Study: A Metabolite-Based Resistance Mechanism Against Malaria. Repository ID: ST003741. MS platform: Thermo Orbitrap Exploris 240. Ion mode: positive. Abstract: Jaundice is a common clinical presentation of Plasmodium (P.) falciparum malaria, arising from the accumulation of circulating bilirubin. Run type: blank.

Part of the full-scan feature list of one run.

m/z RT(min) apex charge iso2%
177.9512 14.15 9.4e3 - -
124.0583 14.15 9.2e3 - -
799.2620 14.16 1.9e4 - -
304.8953 14.16 1.1e4 - -
172.1692 14.16 1.0e4 - -
202.9150 14.16 9.4e3 - -
185.1280 14.18 1.1e4 - -
72.0442 14.18 1.1e4 - -
841.2770 14.19 5.9e4 - -
797.1051 14.19 2.4e4 - -
841.5540 14.19 2.3e4 - -
293.1953 14.21 1.8e4 - -
890.4666 14.21 1.4e4 - -
377.2283 14.21 1.2e4 - -
221.1136 14.21 9.9e3 - -
843.7201 14.23 1.3e4 - -
144.1016 14.23 1.1e4 - -
760.2184 14.23 1.1e4 - -
174.1121 14.23 1.0e4 - -
288.1800 14.23 1.0e4 - -
494.8106 14.23 9.8e3 - -
845.2728 14.24 1.5e4 - -
890.8811 14.24 1.5e4 - -
276.1951 14.24 1.2e4 - -
310.2299 14.24 1.1e4 - -
841.3328 14.26 3.6e4 - -
841.2218 14.26 3.4e4 - -
799.2097 14.26 1.6e4 - -
857.3671 14.26 1.4e4 - -
257.2218 14.26 1.2e4 - -
119.1176 14.26 9.5e3 - -
345.2305 14.26 9.2e3 - -
841.1650 14.27 2.3e4 - -
796.9457 14.27 1.8e4 - -
841.6105 14.27 1.6e4 - -
841.4998 14.27 1.6e4 - -
101.1152 14.27 1.3e4 - -
318.2268 14.27 1.1e4 - -
759.2504 14.29 1.5e4 - -
199.9987 14.29 9.3e3 - -
124.0754 14.30 1.3e4 - -
186.9558 14.30 1.1e4 - -
334.2218 14.30 1.0e4 - -
312.2375 14.30 9.4e3 - -
799.3688 14.32 2.5e4 - -
843.4978 14.32 1.6e4 - -
137.0455 14.32 9.6e3 - -
843.6658 14.33 3.0e4 - -
89.0788 14.33 1.4e4 - -
100.9667 14.33 1.1e4 - -
140.1260 14.33 1.1e4 - -
214.1797 14.33 1.0e4 - -
74.0875 14.33 9.4e3 - -
308.2790 14.33 9.1e3 - -
354.2841 14.33 9.1e3 - -
663.4520 14.35 1.3e4 - -
759.5002 14.35 1.0e4 - -
314.2682 14.35 9.2e3 - -
890.5862 14.36 2.3e4 - -
80.9476 14.36 1.6e4 - -
316.2112 14.36 9.5e3 - -
757.1994 14.38 2.0e4 - -
303.8831 14.38 9.5e3 - -
797.2095 14.39 1.7e4 - -
257.2218 14.39 1.1e4 - -
297.8632 14.39 1.0e4 - -
891.0576 14.41 1.5e4 - -
237.1692 14.41 1.4e4 - -
843.4422 14.41 1.2e4 - -
172.1151 14.41 1.2e4 - -
395.3553 14.41 1.1e4 - -
227.1274 14.41 9.9e3 - -
153.1383 14.41 9.4e3 - -
174.1121 14.41 9.1e3 - -
282.2786 14.41 9.1e3 - -
98.0598 14.42 1.4e4 - -
126.9893 14.42 1.1e4 - -
799.5786 14.44 1.4e4 - -
685.2016 14.44 1.3e4 - -
345.2307 14.44 1.0e4 - -
892.9375 14.44 1.0e4 - -
207.1586 14.44 9.7e3 - -
106.0860 14.44 9.4e3 - -
757.1490 14.45 1.7e4 - -
112.0503 14.45 1.1e4 - -
194.9746 14.45 9.8e3 - -
170.0960 14.45 9.7e3 - -
221.1136 14.45 9.4e3 - -
101.0707 14.47 1.3e4 - -
312.2527 14.47 9.8e3 - -
163.9646 14.47 9.1e3 - -
895.4627 14.49 1.4e4 - -
156.1128 14.49 9.3e3 - -
760.2185 14.50 1.2e4 - -
857.2668 14.52 1.6e4 - -
298.2734 14.53 1.4e4 - -
202.9983 14.53 1.2e4 - -
120.1016 14.53 1.1e4 - -
841.6652 14.53 9.9e3 - -
890.9392 14.55 2.6e4 - -
392.3728 14.55 1.1e4 - -
185.1837 14.56 1.1e4 - -
186.1484 14.58 9.6e3 - -
101.0594 14.58 9.2e3 - -
843.7778 14.59 2.6e4 - -
681.4822 14.59 1.2e4 - -
422.3832 14.59 1.1e4 - -
186.1120 14.59 1.1e4 - -
245.1136 14.59 1.0e4 - -
194.9745 14.61 1.1e4 - -
187.1436 14.61 1.1e4 - -
899.2290 14.61 9.7e3 - -
890.9999 14.62 2.9e4 - -
799.3148 14.62 2.5e4 - -
890.4694 14.62 2.1e4 - -
139.0497 14.62 1.8e4 - -
759.1997 14.62 1.7e4 - -
98.0598 14.62 1.1e4 - -
346.2217 14.64 9.8e3 - -
132.0652 14.65 1.1e4 - -
143.9965 14.67 6.0e4 - -
841.5548 14.67 3.7e4 - -
494.8108 14.67 1.0e4 - -
841.4442 14.68 6.7e4 - -
779.5166 14.68 1.9e4 - -
797.3689 14.68 1.7e4 - -
303.8832 14.68 1.0e4 - -
316.2112 14.68 9.5e3 - -
857.6672 14.70 1.4e4 - -
241.1834 14.70 1.3e4 - -
106.0860 14.70 1.2e4 - -
332.9155 14.70 1.2e4 - -
799.2624 14.71 1.7e4 - -
158.1172 14.73 1.4e4 - -
384.3101 14.73 1.2e4 - -
276.1952 14.73 9.6e3 - -
448.3625 14.73 9.1e3 - -
564.3577 14.75 1.6e4 - -
75.1025 14.75 1.1e4 - -
757.1490 14.75 1.1e4 - -
177.1132 14.75 1.0e4 - -
341.9036 14.75 9.7e3 - -
890.9405 14.76 3.2e4 - -
759.4508 14.76 2.7e4 - -
799.3672 14.76 2.5e4 - -
757.2498 14.78 2.1e4 - -
893.8772 14.78 1.4e4 - -
857.5682 14.78 1.4e4 - -
301.8749 14.78 1.3e4 - -
314.9429 14.78 1.3e4 - -
393.2968 14.78 1.0e4 - -
167.0811 14.78 1.0e4 - -
890.5276 14.79 2.4e4 - -
857.4670 14.79 2.2e4 - -
425.3659 14.79 1.1e4 - -
186.1121 14.79 9.3e3 - -
890.4079 14.81 1.2e4 - -
305.9119 14.81 1.2e4 - -
195.1851 14.81 1.1e4 - -
198.1484 14.81 1.1e4 - -
797.0527 14.82 4.8e4 - -
145.1696 14.82 1.3e4 - -
392.3727 14.82 1.2e4 - -
101.1152 14.82 1.2e4 - -
330.2267 14.82 1.1e4 - -
368.8645 14.82 1.0e4 - -
169.1332 14.84 1.4e4 - -
62.0599 14.84 1.2e4 - -
142.1223 14.84 9.5e3 - -
841.1097 14.85 3.2e4 1 -
799.1570 14.87 1.8e4 - -
759.6487 14.87 1.5e4 - -
169.0968 14.87 1.2e4 - -
295.2109 14.87 1.2e4 - -
282.9044 14.87 1.1e4 - -
891.0001 14.88 2.7e4 - -
844.2179 14.88 2.1e4 - -
384.3103 14.88 1.3e4 - -
199.9986 14.88 1.0e4 - -
757.1987 14.90 1.2e4 - -
288.9215 14.90 1.2e4 - -
74.0981 14.91 3.0e4 - -
797.3684 14.91 2.8e4 - -
841.5558 14.91 2.2e4 - -
371.3148 14.91 2.0e4 - -
894.1109 14.91 1.9e4 - -
584.4719 14.91 1.3e4 - -
171.0059 14.91 1.3e4 - -
177.1132 14.91 1.3e4 - -
368.2190 14.91 1.2e4 - -
290.1957 14.91 1.1e4 - -
759.3506 14.93 3.5e4 - -
779.5164 14.93 1.6e4 - -
173.1168 14.93 1.3e4 - -
179.1175 14.93 1.2e4 - -
266.9376 14.93 9.5e3 - -
759.5510 14.94 2.9e4 - -
799.4217 14.94 1.8e4 - -
152.0703 14.94 1.4e4 - -
685.2022 14.94 9.8e3 - -
332.8727 14.94 9.6e3 - -
843.3880 14.96 2.4e4 2 -
323.8846 14.96 1.6e4 - -
98.0598 14.96 1.3e4 - -
335.9088 14.96 1.3e4 - -
527.4338 14.96 1.0e4 - -
799.1053 14.97 2.4e4 - -
759.2500 14.97 2.0e4 - -
102.0911 14.97 1.2e4 - -
316.2114 14.97 1.1e4 - -
163.9647 14.97 9.7e3 - -
237.9543 14.97 9.5e3 - -
177.9513 14.97 9.2e3 - -
757.2992 14.99 2.9e4 - -
843.6668 14.99 1.6e4 - -
133.0856 14.99 1.4e4 - -
323.8660 14.99 1.2e4 - -
346.2218 14.99 1.1e4 - -
799.5273 15.01 2.7e4 - -
893.2355 15.01 2.4e4 - -
891.1157 15.01 1.4e4 - -
841.3330 15.02 4.8e4 - -
796.8933 15.02 4.6e4 - -
796.9467 15.02 3.4e4 - -
843.8336 15.02 3.4e4 - -
799.4741 15.02 1.8e4 - -
857.3672 15.04 3.9e4 - -
564.3579 15.04 1.3e4 - -
352.2325 15.04 1.1e4 - -
381.3396 15.04 1.1e4 - -
252.1881 15.04 9.7e3 - -
163.1227 15.04 9.7e3 - -
139.0496 15.05 1.6e4 - -
158.1172 15.05 1.1e4 - -
841.1657 15.07 3.8e4 - -
798.4736 15.07 1.8e4 - -
843.5000 15.07 1.7e4 - -
757.4012 15.07 1.3e4 - -
334.2217 15.07 1.2e4 - -
76.0940 15.07 9.7e3 - -
494.8106 15.07 9.5e3 - -
394.3417 15.07 9.4e3 - -
890.5284 15.08 2.3e4 - -
298.2734 15.08 1.2e4 - -
663.4521 15.08 1.1e4 - -
120.1016 15.08 1.0e4 - -
797.2112 15.10 3.5e4 - -
759.3009 15.10 2.7e4 - -
343.3313 15.10 1.0e4 - -
799.3691 15.11 2.8e4 - -
843.6665 15.11 2.7e4 - -
843.7784 15.11 2.0e4 2 -
800.1549 15.11 1.8e4 - -
332.8793 15.11 1.2e4 - -
237.1692 15.11 1.2e4 - -
171.0070 15.11 1.1e4 - -
841.3328 15.13 5.8e4 - -
799.2633 15.13 3.5e4 - -
307.8901 15.13 1.8e4 - -
222.1121 15.13 1.3e4 - -
282.2786 15.13 1.1e4 - -
180.1016 15.13 1.1e4 - -
851.2152 15.13 9.7e3 - -
857.2676 15.14 2.0e4 - -
757.1508 15.14 1.8e4 - -
133.1050 15.14 1.5e4 - -
798.6309 15.14 1.5e4 - -
316.2112 15.14 1.0e4 - -
757.3499 15.16 2.2e4 - -
893.0573 15.16 1.9e4 - -
100.9667 15.16 1.3e4 - -
800.1016 15.18 2.9e4 - -
384.3101 15.19 1.4e4 - -
797.5254 15.21 2.0e4 - -
685.2023 15.21 1.4e4 - -
351.8433 15.21 1.3e4 - -
797.2642 15.22 2.7e4 - -
779.4253 15.22 2.1e4 - -
842.2194 15.22 1.8e4 - -
202.9983 15.22 1.4e4 - -
141.1383 15.22 1.3e4 - -
707.4891 15.22 1.1e4 - -
221.1136 15.24 1.0e4 - -
841.6104 15.25 2.7e4 - -
893.3522 15.25 2.0e4 - -
845.8293 15.25 1.8e4 - -
843.3842 15.25 1.7e4 3 -
841.3885 15.27 7.0e4 - -
843.7751 15.27 3.7e4 - -
354.9313 15.28 1.0e4 - -
141.9933 15.30 6.1e4 - -
323.8658 15.30 1.5e4 - -
802.2588 15.30 1.4e4 - -
206.0663 15.30 1.1e4 - -
797.2113 15.31 2.9e4 - -
893.1756 15.31 2.5e4 - -
844.0544 15.31 1.8e4 - -
62.0599 15.31 1.4e4 - -
102.0911 15.31 1.3e4 - -
890.8820 15.33 6.3e4 - -
334.9112 15.34 5.8e4 - -
857.6689 15.34 2.5e4 - -
843.9438 15.34 2.5e4 2 -
893.4086 15.34 1.5e4 - -
600.4671 15.34 1.5e4 - -
846.8282 15.34 1.4e4 - -
840.4402 15.34 1.2e4 - -
224.1277 15.34 1.2e4 - -
757.2497 15.34 1.1e4 - -
779.6994 15.36 2.5e4 - -
799.0525 15.36 1.8e4 - -
173.1362 15.36 1.8e4 - -
845.1626 15.36 1.4e4 - -
368.2192 15.36 1.2e4 - -
759.3013 15.38 3.8e4 - -
274.9143 15.38 3.1e4 - -
842.4431 15.38 2.7e4 - -
844.2150 15.38 2.4e4 - -
307.8919 15.38 1.5e4 - -
352.2324 15.38 1.2e4 - -
799.1579 15.39 3.9e4 - -
891.1169 15.39 2.5e4 - -
857.3682 15.39 2.3e4 - -
343.3312 15.39 1.4e4 - -
890.5284 15.41 2.6e4 - -
796.2085 15.41 2.4e4 - -
177.1383 15.41 1.4e4 - -
843.6668 15.42 5.0e4 - -
267.1715 15.42 1.7e4 - -
842.6107 15.42 1.5e4 - -
97.0394 15.42 1.3e4 - -
145.1696 15.42 1.1e4 - -
361.8720 15.44 3.4e4 - -
857.1679 15.44 2.4e4 - -
896.6380 15.44 1.6e4 - -
341.2426 15.44 1.4e4 - -
290.1958 15.44 1.3e4 - -
302.1956 15.44 1.3e4 - -
844.1097 15.47 1.4e4 - -
797.5254 15.47 1.2e4 - -
857.2674 15.48 3.2e4 - -
759.2507 15.48 3.1e4 - -
757.4006 15.48 2.5e4 - -
840.9986 15.48 2.5e4 - -
798.5766 15.48 2.0e4 - -
847.1068 15.48 1.8e4 - -
890.4694 15.50 2.7e4 - -
893.2933 15.50 2.6e4 - -
844.6084 15.50 2.4e4 - -
183.0778 15.50 2.1e4 - -
285.9081 15.50 1.7e4 - -
801.9948 15.50 1.6e4 - -
133.1050 15.50 1.2e4 - -
375.3041 15.50 1.2e4 - -
171.0056 15.50 1.2e4 - -
841.1102 15.51 5.5e4 3 -
843.4980 15.51 3.3e4 - -
114.1275 15.51 1.5e4 - -
116.1261 15.51 1.2e4 - -
843.2760 15.53 3.7e4 - -
139.0497 15.53 1.7e4 - -
94.0649 15.53 1.3e4 - -
802.5792 15.53 1.1e4 - -
159.1125 15.54 2.3e4 - -
779.5173 15.54 2.3e4 - -
844.8306 15.54 2.1e4 - -
843.3875 15.54 1.8e4 - -
183.1488 15.54 1.4e4 - -
169.1332 15.54 1.2e4 - -
244.1538 15.56 1.5e4 - -
185.9775 15.56 1.3e4 - -
757.1496 15.58 2.9e4 - -
723.3337 15.58 2.5e4 - -
293.1953 15.58 1.6e4 - -
145.0969 15.58 1.5e4 - -
439.3813 15.58 1.5e4 - -
335.9088 15.58 1.3e4 - -
800.1538 15.59 3.7e4 - -
842.4423 15.59 2.0e4 - -
301.2045 15.59 1.7e4 - -
310.2219 15.59 1.4e4 - -
169.0968 15.59 1.4e4 - -
152.0703 15.59 1.3e4 - -
797.3691 15.61 3.5e4 - -
799.5268 15.61 2.8e4 - -
799.8915 15.61 2.3e4 - -
273.9164 15.61 1.8e4 - -
798.4736 15.61 1.7e4 - -
600.4670 15.61 1.3e4 - -
843.7223 15.62 3.8e4 - -
203.9935 15.62 3.1e4 - -
797.7887 15.62 3.0e4 - -
894.2290 15.62 2.5e4 - -
102.0911 15.62 1.4e4 - -
796.3660 15.64 2.1e4 - -
842.1092 15.64 2.0e4 - -
800.6286 15.64 1.6e4 - -
723.1921 15.64 1.4e4 - -
805.6864 15.64 1.1e4 - -
759.5519 15.65 4.0e4 - -
